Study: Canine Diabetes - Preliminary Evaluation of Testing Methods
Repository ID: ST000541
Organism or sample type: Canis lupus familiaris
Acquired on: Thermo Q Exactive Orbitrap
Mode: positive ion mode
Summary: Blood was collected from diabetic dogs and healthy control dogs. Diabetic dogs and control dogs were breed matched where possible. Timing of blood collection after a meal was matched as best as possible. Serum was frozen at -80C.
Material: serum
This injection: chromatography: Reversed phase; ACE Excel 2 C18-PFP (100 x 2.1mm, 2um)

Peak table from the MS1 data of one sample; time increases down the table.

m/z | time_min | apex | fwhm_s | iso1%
171.9925 | 7.83 | 5.9e5 | 323 | -
83.5168 | 7.83 | 2.0e5 | 1 | -
127.0752 | 7.83 | 1.9e5 | 68 | -
244.1537 | 7.84 | 2.0e5 | 2 | 12
79.0178 | 7.84 | 4.1e5 | 1 | -
432.2793 | 7.85 | 5.7e5 | 2 | 22
141.0438 | 7.85 | 2.3e5 | 2 | -
83.5168 | 7.85 | 1.8e5 | 1 | -
89.5066 | 7.86 | 1.2e6 | 14 | -
79.0178 | 7.86 | 4.2e5 | 1 | -
267.1194 | 7.86 | 2.9e5 | 2 | 14
83.5168 | 7.87 | 2.0e5 | 2 | -
185.1280 | 7.87 | 9.0e5 | 2 | 9
209.0780 | 7.87 | 2.7e5 | 2 | 9
169.0855 | 7.87 | 2.4e5 | 2 | 14
114.0913 | 7.87 | 2.3e5 | 3 | -
77.9985 | 7.87 | 1.8e5 | 6 | -
180.0697 | 7.88 | 1.2e6 | 2 | 15
168.5618 | 7.88 | 2.1e5 | 2 | -
82.0221 | 7.89 | 5.2e5 | 5 | -
83.5168 | 7.90 | 2.0e5 | 1 | -
102.0063 | 7.90 | 2.3e5 | 10 | -
82.0221 | 7.91 | 5.9e5 | 2 | -
208.0598 | 7.91 | 8.2e5 | 2 | 11
164.5336 | 7.91 | 3.5e5 | 2 | 19
95.0438 | 7.91 | 2.1e5 | 18 | -
168.1127 | 7.92 | 4.0e5 | 2 | 8
245.1852 | 7.92 | 6.9e5 | 2 | 14
216.1377 | 7.93 | 9.1e5 | 2 | 15
199.9870 | 7.93 | 6.9e5 | 292 | -
130.5088 | 7.93 | 1.9e5 | 126 | -
173.0297 | 7.93 | 5.2e5 | 195 | -
180.0648 | 7.93 | 3.0e5 | 2 | 12
98.9841 | 7.93 | 2.7e5 | 77 | -
89.5066 | 7.93 | 1.4e6 | 4 | -
74.0600 | 7.94 | 3.8e5 | 20 | -
77.9985 | 7.95 | 1.8e5 | 4 | -
88.0756 | 7.96 | 2.2e5 | 2 | -
192.1047 | 7.96 | 5.4e5 | 2 | 10
82.0220 | 7.96 | 5.1e5 | 2 | -
83.5168 | 7.96 | 2.0e5 | 2 | -
267.1195 | 7.96 | 2.2e5 | 2 | -
247.1433 | 7.97 | 8.8e5 | 2 | 17
74.0600 | 7.97 | 3.8e5 | 5 | -
269.1250 | 7.97 | 3.5e5 | 2 | 15
305.0944 | 7.97 | 2.5e5 | 2 | 23
89.5066 | 7.98 | 1.2e6 | 2 | -
82.0221 | 7.98 | 5.8e5 | 3 | -
476.3056 | 7.98 | 4.2e5 | 2 | 25
377.1445 | 7.98 | 3.9e5 | 2 | 25
90.5067 | 7.99 | 1.9e5 | 7 | -
246.1693 | 7.99 | 7.9e5 | 2 | 10
116.0705 | 8.00 | 2.2e5 | 58 | -
89.5066 | 8.00 | 1.1e6 | 2 | -
100.0289 | 8.01 | 3.2e5 | 109 | -
155.1175 | 8.02 | 5.6e5 | 2 | 9
267.1197 | 8.02 | 2.2e5 | 2 | 17
82.0221 | 8.02 | 5.5e5 | 2 | -
275.1052 | 8.03 | 1.8e5 | 2 | -
83.5168 | 8.03 | 2.1e5 | 2 | -
90.5067 | 8.03 | 1.8e5 | 5 | -
197.0780 | 8.03 | 1.7e5 | 3 | -
74.0600 | 8.04 | 4.1e5 | 1 | -
156.1016 | 8.04 | 7.1e5 | 2 | 9
132.1016 | 8.04 | 4.2e5 | 2 | -
128.1067 | 8.04 | 1.4e6 | 2 | 8
147.5595 | 8.04 | 9.7e5 | 2 | -
168.0727 | 8.04 | 3.1e5 | 2 | 16
149.0230 | 8.05 | 5.0e5 | 3 | 9
273.0837 | 8.05 | 2.6e5 | 2 | 12
167.0327 | 8.05 | 2.4e5 | 3 | 9
144.0203 | 8.05 | 2.0e5 | 3 | -
83.5168 | 8.06 | 2.1e5 | 2 | -
89.5066 | 8.06 | 1.3e6 | 4 | -
82.0221 | 8.06 | 5.4e5 | 2 | -
246.1228 | 8.07 | 1.9e5 | 2 | 17
74.0600 | 8.08 | 3.8e5 | 2 | -
245.1852 | 8.08 | 2.6e5 | 2 | 12
82.0220 | 8.09 | 5.3e5 | 1 | -
275.1380 | 8.09 | 3.4e5 | 2 | 19
140.5517 | 8.09 | 2.2e5 | 2 | -
269.1352 | 8.09 | 1.8e5 | 2 | 14
160.0965 | 8.09 | 4.7e5 | 2 | 9
520.3319 | 8.09 | 2.8e5 | 2 | 28
79.0178 | 8.10 | 4.5e5 | 6 | -
146.0928 | 8.10 | 3.5e5 | 2 | -
171.0912 | 8.10 | 6.0e5 | 2 | 12
173.1069 | 8.10 | 2.8e5 | 2 | -
169.0518 | 8.10 | 2.3e5 | 2 | 28
74.0235 | 8.10 | 2.2e5 | 2 | -
83.5168 | 8.10 | 2.0e5 | 1 | -
169.0756 | 8.11 | 3.4e5 | 2 | 13
329.1561 | 8.11 | 3.4e5 | 2 | 14
219.1120 | 8.12 | 3.5e5 | 2 | -
83.5168 | 8.12 | 2.1e5 | 1 | -
95.0444 | 8.12 | 1.9e5 | 1 | -
82.0221 | 8.14 | 5.8e5 | 3 | -
89.5066 | 8.15 | 1.2e6 | 8 | -
169.0855 | 8.15 | 2.5e5 | 5 | 8
166.0859 | 8.15 | 2.3e5 | 2 | 11
249.2426 | 8.15 | 2.1e5 | 27 | -
82.0220 | 8.16 | 5.7e5 | 1 | -
83.5168 | 8.16 | 1.8e5 | 1 | -
211.1434 | 8.17 | 2.2e5 | 2 | -
79.0178 | 8.17 | 3.9e5 | 2 | -
747.8566 | 8.18 | 2.2e5 | 2 | 78
239.1382 | 8.19 | 2.7e5 | 3 | 17
79.0178 | 8.19 | 3.8e5 | 2 | -
267.1195 | 8.19 | 2.6e5 | 2 | -
99.0138 | 8.19 | 2.8e5 | 34 | -
82.0221 | 8.20 | 6.0e5 | 3 | -
234.0576 | 8.20 | 4.5e5 | 2 | 13
77.9985 | 8.20 | 1.8e5 | 6 | -
83.5168 | 8.21 | 2.3e5 | 3 | -
90.5067 | 8.21 | 1.9e5 | 1 | -
211.0937 | 8.21 | 1.9e5 | 2 | -
102.0064 | 8.21 | 2.5e5 | 19 | -
79.0178 | 8.22 | 3.7e5 | 1 | -
188.1277 | 8.23 | 6.2e5 | 2 | 9
170.1172 | 8.23 | 6.0e5 | 2 | 9
136.0517 | 8.23 | 2.5e5 | 2 | -
269.1352 | 8.23 | 2.0e5 | 2 | 16
156.5649 | 8.23 | 1.3e6 | 2 | 12
86.0963 | 8.23 | 1.2e6 | 2 | 5
148.0614 | 8.23 | 8.0e5 | 2 | -
196.0940 | 8.23 | 7.0e5 | 2 | 8
213.5986 | 8.23 | 5.1e5 | 1 | 20
253.0851 | 8.23 | 4.7e5 | 2 | 13
210.1095 | 8.23 | 4.6e5 | 1 | 10
155.5457 | 8.23 | 3.5e5 | 2 | 16
139.5709 | 8.23 | 2.7e5 | 2 | -
193.0853 | 8.23 | 2.1e5 | 2 | 17
145.0569 | 8.23 | 1.7e5 | 2 | -
234.1309 | 8.23 | 1.4e6 | 2 | 18
127.0463 | 8.23 | 2.5e5 | 2 | -
79.0178 | 8.24 | 3.8e5 | 2 | -
83.5168 | 8.24 | 1.8e5 | 1 | -
90.5067 | 8.24 | 1.7e5 | 4 | -
263.1381 | 8.24 | 2.1e5 | 2 | -
82.0221 | 8.25 | 5.2e5 | 3 | -
89.5066 | 8.26 | 1.3e6 | 3 | -
88.0756 | 8.26 | 2.5e5 | 24 | -
157.5439 | 8.26 | 9.2e5 | 2 | 15
137.0308 | 8.27 | 3.2e5 | 2 | -
249.4935 | 8.27 | 1.8e5 | 24 | -
89.5066 | 8.28 | 1.3e6 | 3 | -
79.0178 | 8.28 | 3.6e5 | 2 | -
82.0221 | 8.29 | 6.0e5 | 3 | -
90.5067 | 8.29 | 1.9e5 | 2 | -
83.5169 | 8.30 | 2.2e5 | 6 | -
334.1388 | 8.31 | 2.5e5 | 2 | 20
82.0221 | 8.32 | 6.5e5 | 13 | -
99.0138 | 8.32 | 2.8e5 | 108 | -
90.5067 | 8.32 | 2.1e5 | 2 | -
192.1014 | 8.32 | 2.4e5 | 2 | 13
209.1279 | 8.33 | 1.7e5 | 2 | -
89.5066 | 8.33 | 1.4e6 | 2 | -
271.1145 | 8.34 | 3.7e5 | 2 | 15
77.9985 | 8.34 | 1.7e5 | 2 | -
79.0178 | 8.34 | 3.5e5 | 3 | -
137.1322 | 8.34 | 2.0e5 | 4 | -
234.1310 | 8.36 | 3.6e5 | 2 | 18
90.5067 | 8.36 | 1.8e5 | 2 | -
89.5066 | 8.36 | 1.3e6 | 1 | -
180.0803 | 8.37 | 2.4e5 | 3 | 21
209.1143 | 8.38 | 3.4e5 | 4 | 11
169.1218 | 8.38 | 1.8e5 | 7 | -
79.0178 | 8.39 | 3.6e5 | 1 | -
83.5168 | 8.39 | 2.4e5 | 8 | -
194.1148 | 8.40 | 7.8e5 | 12 | -
172.1328 | 8.40 | 4.9e5 | 12 | -
295.1144 | 8.40 | 4.0e5 | 3 | -
74.0600 | 8.41 | 4.7e5 | 20 | -
273.1664 | 8.41 | 3.5e5 | 5 | 17
205.0966 | 8.41 | 2.4e5 | 3 | -
169.0756 | 8.42 | 7.0e5 | 2 | 12
251.1846 | 8.42 | 2.7e5 | 4 | 16
89.5066 | 8.42 | 1.3e6 | 5 | -
204.1225 | 8.42 | 2.5e5 | 2 | 11
271.1144 | 8.43 | 4.6e5 | 2 | 14
90.5067 | 8.43 | 1.9e5 | 2 | -
79.0178 | 8.43 | 3.3e5 | 2 | -
192.0650 | 8.44 | 6.9e5 | 2 | 12
156.5361 | 8.44 | 2.6e5 | 2 | 22
90.5067 | 8.44 | 1.8e5 | 1 | -
143.0323 | 8.44 | 3.1e5 | 2 | -
164.0735 | 8.45 | 7.1e5 | 2 | 6
147.0471 | 8.45 | 5.5e5 | 2 | -
118.0683 | 8.45 | 3.7e5 | 2 | 8
160.0788 | 8.45 | 2.7e5 | 2 | -
188.0735 | 8.45 | 1.7e5 | 2 | -
130.0496 | 8.45 | 7.2e5 | 2 | 6
152.0376 | 8.45 | 3.8e5 | 2 | 14
184.0587 | 8.45 | 2.1e5 | 2 | 18
79.0178 | 8.46 | 3.9e5 | 3 | -
182.1284 | 8.46 | 4.8e5 | 2 | 10
229.1405 | 8.48 | 2.7e5 | 8 | -
90.5067 | 8.48 | 1.9e5 | 4 | -
79.0178 | 8.49 | 3.2e5 | 1 | -
207.1586 | 8.49 | 2.6e5 | 7 | 12
304.2109 | 8.49 | 8.7e5 | 2 | 14
270.0786 | 8.50 | 1.1e6 | 2 | 14
174.0909 | 8.50 | 2.7e5 | 2 | -
459.2553 | 8.50 | 1.8e5 | 2 | 24
332.2057 | 8.51 | 2.5e5 | 1 | 15
189.1143 | 8.51 | 1.8e5 | 3 | -
138.0127 | 8.51 | 1.2e6 | 2 | -
129.0074 | 8.51 | 7.4e5 | 2 | -
116.0340 | 8.51 | 6.8e5 | 2 | 5
132.0290 | 8.51 | 6.7e5 | 2 | 4
88.0393 | 8.51 | 5.2e5 | 2 | -
127.5258 | 8.51 | 4.9e5 | 2 | -
160.0237 | 8.51 | 4.8e5 | 2 | 6
170.0338 | 8.51 | 4.6e5 | 2 | 10
213.0177 | 8.51 | 3.0e5 | 2 | -
313.0696 | 8.51 | 2.9e5 | 2 | 13
256.0782 | 8.51 | 2.4e5 | 2 | -
228.9900 | 8.51 | 1.9e5 | 2 | -
150.0225 | 8.51 | 5.8e5 | 2 | 13
197.0076 | 8.51 | 4.2e5 | 2 | 12
79.0178 | 8.51 | 3.3e5 | 2 | -
318.0486 | 8.51 | 1.7e5 | 2 | -
184.1440 | 8.52 | 3.3e5 | 2 | 9
283.1144 | 8.52 | 3.5e5 | 2 | 16
89.5066 | 8.52 | 1.2e6 | 3 | -
186.1119 | 8.52 | 2.6e5 | 2 | 10
302.1126 | 8.53 | 1.9e5 | 2 | 17
89.5066 | 8.54 | 1.2e6 | 2 | -
148.0516 | 8.56 | 1.2e6 | 2 | -
157.0856 | 8.56 | 4.7e5 | 3 | 11
175.0960 | 8.56 | 2.6e5 | 2 | -
148.5533 | 8.56 | 1.7e5 | 2 | -
168.5648 | 8.56 | 2.5e5 | 2 | 15
239.0574 | 8.56 | 2.6e5 | 2 | -
82.0221 | 8.57 | 6.0e5 | 2 | -
95.0437 | 8.57 | 2.9e5 | 11 | -
90.5067 | 8.57 | 2.1e5 | 4 | -
82.0221 | 8.58 | 6.0e5 | 2 | -
168.0651 | 8.59 | 2.7e5 | 2 | -
251.1019 | 8.59 | 7.5e5 | 2 | 14
144.5361 | 8.59 | 1.8e5 | 2 | -
83.5168 | 8.60 | 2.2e5 | 4 | -
79.0178 | 8.60 | 3.3e5 | 1 | -
182.1285 | 8.60 | 2.4e5 | 2 | 14
82.0221 | 8.61 | 6.2e5 | 3 | -
82.5371 | 8.62 | 4.9e5 | 58 | -
120.0442 | 8.62 | 1.3e6 | 3 | 7
79.0178 | 8.63 | 3.4e5 | 2 | -
95.0438 | 8.63 | 2.3e5 | 5 | -
90.5067 | 8.63 | 2.2e5 | 6 | -
363.2367 | 8.63 | 2.7e5 | 2 | 24
271.1144 | 8.65 | 4.8e5 | 2 | 12
83.5168 | 8.65 | 2.4e5 | 1 | -
194.0806 | 8.66 | 1.9e5 | 2 | -
79.0178 | 8.66 | 3.2e5 | 1 | -
204.1103 | 8.67 | 2.0e5 | 2 | -
88.0756 | 8.67 | 2.9e5 | 33 | -
79.0178 | 8.68 | 3.7e5 | 2 | -
102.0064 | 8.68 | 2.8e5 | 5 | -
329.1560 | 8.68 | 2.3e5 | 3 | 17
139.0516 | 8.68 | 1.1e6 | 2 | -
164.5582 | 8.68 | 3.9e5 | 2 | -
89.5066 | 8.69 | 1.4e6 | 5 | -
82.0221 | 8.69 | 6.6e5 | 7 | -
83.5168 | 8.69 | 2.6e5 | 3 | -
95.0437 | 8.69 | 2.5e5 | 3 | -
283.1144 | 8.69 | 2.2e5 | 2 | -
139.0176 | 8.71 | 8.1e5 | 227 | -
363.2365 | 8.71 | 6.2e5 | 3 | 20
221.6085 | 8.71 | 3.4e5 | 3 | 28
102.0067 | 8.71 | 3.0e5 | 2 | -
288.2160 | 8.72 | 2.2e5 | 14 | 18
90.5067 | 8.72 | 2.1e5 | 3 | -
79.0178 | 8.73 | 2.9e5 | 1 | -
169.0855 | 8.73 | 2.9e5 | 3 | -
89.5066 | 8.74 | 1.4e6 | 1 | -
89.0597 | 8.74 | 3.0e5 | 2 | -
111.0802 | 8.75 | 2.1e5 | 3 | -
83.5168 | 8.76 | 2.3e5 | 3 | -
90.5067 | 8.76 | 2.1e5 | 4 | -
89.0597 | 8.76 | 4.5e5 | 1 | -
171.1010 | 8.76 | 3.0e5 | 3 | 12
188.1276 | 8.76 | 1.7e5 | 3 | -
144.0385 | 8.77 | 3.7e5 | 2 | -
208.1901 | 8.77 | 3.5e5 | 3 | 10
142.1224 | 8.77 | 2.2e5 | 3 | 6
121.5566 | 8.77 | 1.9e5 | 3 | -
142.0698 | 8.77 | 1.0e6 | 3 | -
79.0178 | 8.77 | 3.4e5 | 4 | -
166.0859 | 8.77 | 2.8e5 | 2 | 11
120.0806 | 8.77 | 2.1e5 | 2 | 7
162.0910 | 8.77 | 1.7e5 | 2 | -
89.5066 | 8.77 | 1.3e6 | 1 | -
164.5517 | 8.77 | 4.3e5 | 2 | 17
130.5619 | 8.77 | 2.8e5 | 3 | -
130.0860 | 8.77 | 1.8e5 | 4 | -
102.0070 | 8.78 | 2.9e5 | 4 | -
82.0221 | 8.80 | 6.3e5 | 3 | -
83.5168 | 8.82 | 2.4e5 | 4 | -
89.5066 | 8.82 | 1.3e6 | 3 | -
329.1561 | 8.82 | 3.5e5 | 2 | 15
89.5066 | 8.84 | 1.2e6 | 1 | -
82.0221 | 8.84 | 6.6e5 | 2 | -
251.1247 | 8.85 | 2.1e5 | 5 | 17
179.0633 | 8.86 | 3.7e5 | 3 | 10
177.0491 | 8.86 | 3.6e5 | 2 | 17
156.5361 | 8.86 | 2.7e5 | 2 | 21
130.0648 | 8.86 | 2.1e5 | 2 | -
79.0178 | 8.87 | 3.2e5 | 2 | -
90.5067 | 8.87 | 2.2e5 | 6 | -
83.5168 | 8.87 | 2.1e5 | 1 | -
89.5066 | 8.88 | 1.3e6 | 3 | -
82.0221 | 8.88 | 5.7e5 | 2 | -
245.1377 | 8.88 | 2.7e5 | 2 | 17
238.1066 | 8.89 | 3.7e5 | 2 | 15
79.0178 | 8.90 | 3.3e5 | 1 | -
83.5168 | 8.90 | 2.2e5 | 3 | -
319.1101 | 8.90 | 1.8e5 | 2 | 23
89.5066 | 8.91 | 1.3e6 | 1 | -
217.1065 | 8.91 | 6.8e5 | 3 | 10
169.0567 | 8.91 | 1.8e5 | 2 | 25
271.1144 | 8.91 | 4.9e5 | 2 | 13
234.1328 | 8.91 | 2.0e5 | 2 | -
102.0068 | 8.92 | 2.9e5 | 6 | -
84.0637 | 8.92 | 2.6e5 | 13 | -
79.0177 | 8.93 | 2.7e5 | 1 | -
363.2366 | 8.93 | 1.7e5 | 3 | 23
253.1766 | 8.93 | 2.1e5 | 2 | 16
82.0220 | 8.94 | 6.3e5 | 1 | -
102.0066 | 8.94 | 2.9e5 | 4 | -
90.5066 | 8.94 | 2.2e5 | 1 | -
154.9898 | 8.94 | 4.9e5 | 271 | -
331.2080 | 8.94 | 2.7e5 | 4 | 22
79.0178 | 8.95 | 3.3e5 | 2 | -
309.2262 | 8.95 | 2.8e5 | 4 | 19
365.1197 | 8.95 | 2.0e5 | 2 | 21
90.5067 | 8.96 | 2.2e5 | 2 | -
129.1272 | 8.96 | 1.8e5 | 5 | -
153.0543 | 8.96 | 3.5e5 | 7 | -
88.0756 | 8.96 | 2.4e5 | 4 | -
98.9841 | 8.96 | 2.4e5 | 120 | -
95.0437 | 8.97 | 2.6e5 | 3 | -
260.1849 | 8.97 | 2.3e5 | 2 | 16
89.5066 | 8.98 | 1.3e6 | 2 | -
83.5168 | 8.98 | 2.4e5 | 4 | -
82.0221 | 8.99 | 6.3e5 | 3 | -
79.0178 | 8.99 | 3.4e5 | 2 | -
363.2366 | 9.00 | 2.2e5 | 4 | 28
89.5066 | 9.00 | 1.4e6 | 2 | -
82.0221 | 9.00 | 6.8e5 | 6 | -
221.6086 | 9.00 | 3.7e5 | 4 | 25
102.0066 | 9.00 | 3.0e5 | 3 | -
141.0906 | 9.01 | 1.9e5 | 110 | -
229.1405 | 9.02 | 3.2e5 | 2 | 12
224.1849 | 9.02 | 2.7e5 | 2 | 13
207.1586 | 9.02 | 5.1e5 | 2 | 10
79.0178 | 9.02 | 3.2e5 | 4 | -
88.0756 | 9.03 | 2.5e5 | 3 | -
89.5066 | 9.03 | 1.4e6 | 3 | -
90.5067 | 9.03 | 2.3e5 | 1 | -
102.0609 | 9.04 | 3.1e5 | 17 | -
83.5168 | 9.04 | 2.4e5 | 2 | -
95.0437 | 9.04 | 2.3e5 | 1 | -
345.2261 | 9.04 | 3.5e5 | 2 | 19
329.1560 | 9.04 | 2.4e5 | 3 | 19
380.2631 | 9.05 | 2.0e5 | 2 | 19
133.0884 | 9.06 | 2.3e5 | 3 | 11
84.0637 | 9.06 | 2.6e5 | 4 | -
83.5168 | 9.06 | 2.5e5 | 3 | -
90.5067 | 9.06 | 2.4e5 | 4 | -
102.0066 | 9.07 | 3.2e5 | 6 | -
88.0756 | 9.07 | 2.6e5 | 1 | -
226.1067 | 9.07 | 4.3e5 | 2 | 12
202.1221 | 9.07 | 6.2e5 | 3 | 16
79.0178 | 9.09 | 2.6e5 | 1 | -
79.0178 | 9.10 | 3.0e5 | 1 | -
208.0962 | 9.11 | 2.7e5 | 2 | 13
83.5168 | 9.11 | 2.2e5 | 1 | -
185.0229 | 9.11 | 3.9e5 | 226 | -
90.5067 | 9.11 | 2.3e5 | 2 | -
82.0221 | 9.12 | 6.2e5 | 3 | -
329.1560 | 9.14 | 2.3e5 | 3 | 14
90.5066 | 9.14 | 2.2e5 | 2 | -
83.5168 | 9.15 | 2.2e5 | 2 | -
95.0437 | 9.15 | 2.7e5 | 2 | -
182.0807 | 9.15 | 4.0e5 | 2 | 9
89.5066 | 9.16 | 1.4e6 | 5 | -
83.5168 | 9.16 | 2.2e5 | 3 | -
79.0177 | 9.16 | 2.7e5 | 1 | -
188.1276 | 9.17 | 4.3e5 | 2 | 10
221.1277 | 9.17 | 2.7e5 | 2 | 12
177.1269 | 9.17 | 2.5e5 | 3 | 13
90.5067 | 9.18 | 2.5e5 | 3 | -
89.5066 | 9.18 | 1.4e6 | 2 | -
184.0571 | 9.19 | 3.3e5 | 2 | 20
88.0756 | 9.19 | 2.5e5 | 10 | -
109.0416 | 9.20 | 2.6e5 | 207 | -
202.1433 | 9.20 | 2.4e5 | 2 | -
83.5168 | 9.20 | 2.3e5 | 3 | -
82.0221 | 9.21 | 6.0e5 | 4 | -
